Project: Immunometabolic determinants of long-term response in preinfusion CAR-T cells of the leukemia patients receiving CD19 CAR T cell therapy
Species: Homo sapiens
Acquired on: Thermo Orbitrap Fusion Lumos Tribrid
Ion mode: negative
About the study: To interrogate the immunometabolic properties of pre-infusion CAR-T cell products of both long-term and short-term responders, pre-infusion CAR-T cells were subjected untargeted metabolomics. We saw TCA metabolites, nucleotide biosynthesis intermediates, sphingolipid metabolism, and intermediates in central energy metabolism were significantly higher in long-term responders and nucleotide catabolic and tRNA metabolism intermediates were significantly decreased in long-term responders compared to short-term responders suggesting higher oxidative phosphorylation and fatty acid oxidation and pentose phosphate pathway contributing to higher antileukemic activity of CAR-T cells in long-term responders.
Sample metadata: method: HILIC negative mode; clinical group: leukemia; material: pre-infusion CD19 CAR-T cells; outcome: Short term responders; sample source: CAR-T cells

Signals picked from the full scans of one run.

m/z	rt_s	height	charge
163.0611	392	7.4e4	-
241.0928	392	6.0e4	-
148.0438	392	3.7e4	-
242.1034	392	2.8e4	-
280.9974	392	2.6e4	-
238.9940	393	2.0e5	1
202.0571	393	8.3e4	-
178.2914	393	6.4e4	-
197.0935	393	6.3e4	-
728.8805	393	5.2e4	-
157.2605	393	3.5e4	-
434.9482	393	2.4e5	1
532.9251	393	1.2e5	-
630.9029	393	1.0e5	-
524.8546	393	4.9e4	-
350.9294	393	3.9e4	-
622.8321	393	3.9e4	-
632.9018	393	2.9e4	-
624.8303	393	2.8e4	-
526.8531	393	2.6e4	-
134.9436	394	1.8e5	-
330.8984	394	7.3e4	-
436.9063	394	7.1e4	-
201.6856	394	6.1e4	-
187.0016	394	3.1e4	-
202.1261	394	2.6e4	-
328.9005	394	1.2e5	-
338.9292	394	9.2e4	-
156.7201	394	6.7e4	-
143.9705	394	6.4e4	-
356.9413	394	5.6e4	-
202.0401	394	4.6e4	-
650.8744	394	4.6e4	-
230.9232	394	3.0e4	-
156.4930	394	3.0e4	-
744.8544	395	2.3e5	1
426.8777	395	8.9e4	-
454.9192	395	6.8e4	-
202.0502	395	6.2e4	-
428.8757	395	5.6e4	-
552.8966	395	5.0e4	-
160.9932	395	3.8e4	-
240.9519	395	3.1e4	-
157.4909	395	3.1e4	-
534.8835	395	2.7e4	-
252.9522	396	1.2e5	-
202.0612	396	1.2e5	-
172.9857	396	8.0e4	-
185.9811	396	4.3e4	-
214.9966	396	2.9e4	-
748.8513	396	2.9e4	-
534.9238	396	3.7e4	-
210.9625	397	1.1e5	-
323.0447	397	5.2e4	-
158.0822	397	2.9e4	-
235.9736	397	2.9e4	-
385.9715	397	2.8e4	-
453.8964	397	2.6e4	-
155.0828	397	6.9e4	-
223.0275	397	4.0e4	-
280.9974	397	3.6e4	-
159.9653	398	1.3e5	-
162.9400	399	1.3e5	-
368.9121	399	4.8e4	-
406.8682	399	3.6e4	-
466.8892	399	3.4e4	-
287.0289	399	2.7e4	-
308.8911	399	2.6e4	-
418.9746	400	4.1e4	-
390.8943	400	3.5e4	-
87.0088	400	2.6e5	-
91.0302	400	1.3e5	-
270.9350	401	6.9e4	-
119.0252	401	4.9e4	-
75.0101	401	4.3e4	-
112.9879	401	3.1e4	-
116.9726	401	1.2e5	-
115.0401	402	2.4e5	-
116.0354	402	2.1e5	-
234.9759	402	9.5e4	-
236.9529	402	5.6e4	-
132.8679	402	3.5e4	-
252.9787	402	4.2e4	-
133.0520	402	2.6e4	-
250.9817	403	1.0e5	-
232.9754	403	1.6e5	1
412.9050	403	3.1e4	-
316.9817	403	3.0e4	-
256.9612	404	1.8e5	-
271.0548	404	9.4e4	-
278.0006	404	7.3e4	-
117.9288	404	3.3e4	-
116.9286	404	2.7e5	-
77.0546	404	1.2e5	-
194.9062	404	5.9e4	-
96.9697	404	5.0e4	-
123.9022	404	4.1e4	-
197.9941	404	3.8e4	-
198.9913	404	3.3e4	-
236.9714	404	3.3e4	-
